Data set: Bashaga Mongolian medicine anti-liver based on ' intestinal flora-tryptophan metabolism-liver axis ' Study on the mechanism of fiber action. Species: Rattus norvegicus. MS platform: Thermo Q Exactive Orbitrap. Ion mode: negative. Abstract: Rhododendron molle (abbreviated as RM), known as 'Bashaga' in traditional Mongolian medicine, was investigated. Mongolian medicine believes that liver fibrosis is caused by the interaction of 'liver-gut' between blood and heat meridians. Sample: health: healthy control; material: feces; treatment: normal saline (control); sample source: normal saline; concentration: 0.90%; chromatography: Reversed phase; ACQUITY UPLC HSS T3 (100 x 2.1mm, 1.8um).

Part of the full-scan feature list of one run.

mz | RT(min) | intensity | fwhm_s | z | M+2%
306.8232 | 10.33 | 7.4e4 | 15 | - | -
274.8855 | 10.33 | 7.2e4 | 39 | - | -
189.8503 | 10.33 | 6.4e4 | 78 | - | -
285.8413 | 10.33 | 6.2e4 | 32 | - | -
444.8406 | 10.33 | 2.9e4 | 19 | - | -
147.9619 | 10.33 | 2.3e4 | 17 | - | -
213.9905 | 10.33 | 2.0e4 | 13 | - | -
432.1607 | 10.37 | 3.9e5 | 6 | - | -
426.3014 | 10.37 | 2.7e5 | 6 | - | -
130.0399 | 10.37 | 5.2e4 | 11 | - | -
388.2856 | 10.37 | 4.4e4 | 13 | - | -
222.0016 | 10.37 | 3.0e4 | 21 | - | -
131.0701 | 10.37 | 1.9e4 | 21 | - | -
422.1323 | 10.40 | 4.0e5 | 9 | - | -
401.1637 | 10.40 | 2.5e5 | 9 | - | -
424.1285 | 10.40 | 1.4e5 | 9 | - | -
585.4157 | 10.40 | 1.0e5 | 6 | - | -
145.9302 | 10.40 | 7.0e4 | 9 | - | -
157.9697 | 10.40 | 6.1e4 | 11 | - | -
157.9303 | 10.40 | 5.8e4 | 15 | - | -
676.4901 | 10.40 | 3.6e4 | 34 | - | -
377.1061 | 10.40 | 3.3e4 | 34 | - | -
213.0147 | 10.40 | 1.9e4 | 13 | - | -
339.1481 | 10.44 | 4.6e5 | 6 | - | -
392.3173 | 10.44 | 4.3e5 | 6 | 1 | -
357.1376 | 10.44 | 2.6e5 | 13 | - | -
386.1403 | 10.44 | 2.1e5 | 6 | - | -
199.8504 | 10.44 | 1.9e5 | 54 | - | -
495.2785 | 10.44 | 1.2e5 | 24 | 1 | -
321.0436 | 10.44 | 1.1e5 | 13 | - | -
555.2767 | 10.44 | 8.4e4 | 6 | - | -
238.9314 | 10.44 | 7.7e4 | 9 | - | -
116.9616 | 10.44 | 7.1e4 | 19 | - | -
171.9460 | 10.44 | 6.1e4 | 17 | - | -
152.8856 | 10.44 | 5.6e4 | 11 | - | -
275.9382 | 10.44 | 4.9e4 | 34 | - | -
255.9218 | 10.44 | 2.9e4 | 17 | - | -
142.9235 | 10.44 | 2.4e4 | 15 | - | -
129.0546 | 10.44 | 2.4e4 | 9 | - | -
176.8834 | 10.44 | 2.3e4 | 19 | - | -
